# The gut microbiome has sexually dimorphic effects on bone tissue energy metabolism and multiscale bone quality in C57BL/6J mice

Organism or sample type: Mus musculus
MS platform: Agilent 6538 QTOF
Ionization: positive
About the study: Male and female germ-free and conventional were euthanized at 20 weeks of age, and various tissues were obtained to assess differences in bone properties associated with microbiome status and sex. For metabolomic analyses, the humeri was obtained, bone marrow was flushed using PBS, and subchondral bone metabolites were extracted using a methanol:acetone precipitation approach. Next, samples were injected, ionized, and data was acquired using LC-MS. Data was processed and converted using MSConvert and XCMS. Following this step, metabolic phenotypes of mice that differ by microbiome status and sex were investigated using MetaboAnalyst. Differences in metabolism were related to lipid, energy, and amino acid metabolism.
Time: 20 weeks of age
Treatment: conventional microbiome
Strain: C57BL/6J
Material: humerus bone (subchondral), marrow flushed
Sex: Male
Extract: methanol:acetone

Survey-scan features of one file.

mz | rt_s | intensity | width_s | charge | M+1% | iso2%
385.158 | 360 | 1.2e4 | 10 | - | - | -
826.531 | 360 | 1.1e4 | 8 | - | - | -
502.323 | 360 | 9.4e3 | 14 | - | - | -
806.556 | 361 | 8.9e5 | 8 | 1 | 50 | 25
828.542 | 361 | 1.7e5 | 8 | 1 | 53 | -
810.591 | 361 | 1.1e5 | 8 | 1 | 47 | 21
794.591 | 361 | 3.8e4 | 10 | 1 | 48 | -
792.582 | 361 | 3.2e4 | 7 | 1 | 48 | -
844.517 | 361 | 2.4e4 | 8 | 1 | 55 | 40
431.746 | 361 | 1.2e4 | 8 | - | - | -
820.602 | 361 | 1.2e4 | 5 | - | - | -
430.742 | 361 | 1.1e4 | 7 | - | - | -
816.573 | 361 | 1.0e4 | 7 | - | - | -
782.559 | 362 | 3.3e5 | 10 | 1 | 46 | -
804.542 | 362 | 1.0e5 | 8 | 1 | 50 | -
478.320 | 362 | 5.1e4 | 15 | 1 | 31 | -
796.611 | 362 | 1.7e4 | 8 | - | - | -
768.583 | 364 | 5.1e4 | 10 | 1 | 46 | 56
516.277 | 364 | 3.4e4 | 7 | 2 | 49 | -
778.526 | 364 | 1.5e4 | 11 | - | - | -
790.557 | 364 | 1.5e4 | 8 | - | - | -
784.574 | 365 | 1.4e5 | 8 | 1 | 43 | -
786.592 | 365 | 1.3e5 | 7 | 1 | 43 | -
772.609 | 367 | 1.9e4 | 7 | 1 | 36 | -
337.161 | 367 | 1.1e4 | 7 | - | - | -
504.336 | 367 | 1.0e4 | 16 | - | - | -
758.560 | 368 | 3.6e5 | 7 | 1 | 43 | -
760.572 | 368 | 2.7e5 | 8 | 1 | 43 | -
781.547 | 368 | 4.0e4 | 10 | - | - | -
732.542 | 369 | 6.6e4 | 8 | 1 | 38 | -
744.582 | 369 | 6.3e4 | 7 | 1 | 44 | -
746.596 | 369 | 5.4e4 | 8 | 1 | 34 | 14
756.540 | 369 | 4.4e4 | 10 | 1 | 45 | -
754.523 | 369 | 1.9e4 | 7 | 1 | 49 | -
766.560 | 369 | 1.8e4 | 8 | 1 | 45 | -
730.529 | 369 | 1.5e4 | 7 | - | - | -
407.744 | 369 | 1.2e4 | 7 | - | - | -
734.557 | 371 | 9.6e4 | 8 | 1 | 40 | 12
718.565 | 371 | 1.1e4 | 7 | - | - | -
720.580 | 372 | 1.9e4 | 7 | - | - | -
706.524 | 372 | 1.7e4 | 5 | 1 | 48 | -
113.068 | 373 | 1.6e4 | 29 | - | - | -
570.272 | 375 | 1.2e4 | 22 | 1 | 36 | -
159.073 | 376 | 1.7e4 | 27 | - | - | -
220.064 | 376 | 1.1e4 | 23 | - | - | -
538.794 | 377 | 1.2e4 | 7 | 2 | 41 | -
546.271 | 377 | 1.1e4 | 11 | - | - | -
100.953 | 380 | 5.1e4 | 139 | - | - | -
124.963 | 381 | 2.7e4 | 138 | - | - | -
526.306 | 381 | 2.0e4 | 23 | 1 | 31 | -
133.928 | 383 | 1.8e4 | 69 | - | - | -
135.923 | 383 | 9.4e3 | 108 | - | - | -
111.940 | 384 | 1.2e4 | 123 | - | - | -
126.961 | 386 | 1.4e4 | 127 | - | - | -
186.100 | 390 | 3.8e4 | 8 | - | - | -
560.300 | 390 | 2.3e4 | 7 | 2 | 51 | -
230.092 | 391 | 3.4e4 | 8 | 1 | 9 | -
127.028 | 391 | 2.6e4 | 8 | - | - | -
813.673 | 395 | 2.4e4 | 8 | 1 | 48 | 26
811.661 | 395 | 2.2e4 | 7 | 1 | 52 | -
835.654 | 395 | 1.0e4 | 7 | 1 | 43 | -
138.101 | 396 | 4.2e4 | 23 | - | - | -
320.096 | 399 | 1.3e4 | 11 | - | - | -
334.115 | 401 | 2.5e4 | 8 | - | - | -
366.137 | 402 | 5.5e4 | 8 | 1 | 21 | -
703.569 | 402 | 3.6e4 | 7 | 1 | 46 | -
133.924 | 402 | 1.4e4 | 34 | - | - | -
725.546 | 402 | 1.3e4 | 7 | - | - | -
344.158 | 402 | 1.1e4 | 7 | - | - | -
582.319 | 403 | 1.6e4 | 8 | 2 | 52 | -
278.074 | 403 | 1.1e4 | 20 | - | - | -
308.096 | 405 | 5.0e4 | 11 | - | - | -
380.117 | 405 | 1.8e4 | 10 | 1 | 17 | 33
221.030 | 406 | 2.5e4 | 10 | 1 | 13 | -
131.927 | 406 | 2.3e4 | 91 | - | - | -
242.126 | 406 | 1.1e4 | 10 | - | - | -
192.054 | 406 | 1.1e4 | 10 | - | - | -
286.117 | 406 | 1.0e4 | 10 | - | - | -
309.104 | 407 | 9.8e3 | 10 | - | - | -
276.094 | 409 | 1.7e4 | 8 | - | - | -
580.348 | 409 | 9.4e3 | 7 | - | - | -
480.338 | 413 | 2.0e4 | 7 | - | - | -
568.330 | 416 | 5.9e5 | 7 | 1 | 33 | -
590.311 | 416 | 1.9e5 | 8 | 1 | 34 | 13
570.346 | 416 | 6.3e4 | 8 | 1 | 28 | 13
303.643 | 416 | 3.6e4 | 7 | - | - | -
606.286 | 416 | 2.2e4 | 7 | 1 | 37 | -
311.628 | 416 | 1.5e4 | 8 | - | - | -
622.249 | 416 | 1.3e4 | 7 | - | - | -
604.326 | 416 | 1.2e4 | 7 | 2 | 57 | -
1157.640 | 416 | 9.9e3 | 5 | - | - | -
524.361 | 417 | 2.2e5 | 7 | 1 | 29 | 5
546.344 | 417 | 8.5e4 | 7 | 1 | 29 | -
566.317 | 417 | 3.2e4 | 7 | 1 | 37 | -
184.070 | 417 | 2.3e4 | 14 | - | - | -
240.095 | 417 | 1.9e4 | 11 | - | - | -
362.109 | 417 | 1.7e4 | 8 | - | - | -
304.141 | 417 | 1.0e4 | 10 | - | - | -
522.348 | 418 | 1.3e5 | 7 | 1 | 27 | -
544.330 | 418 | 1.3e5 | 7 | 1 | 31 | -
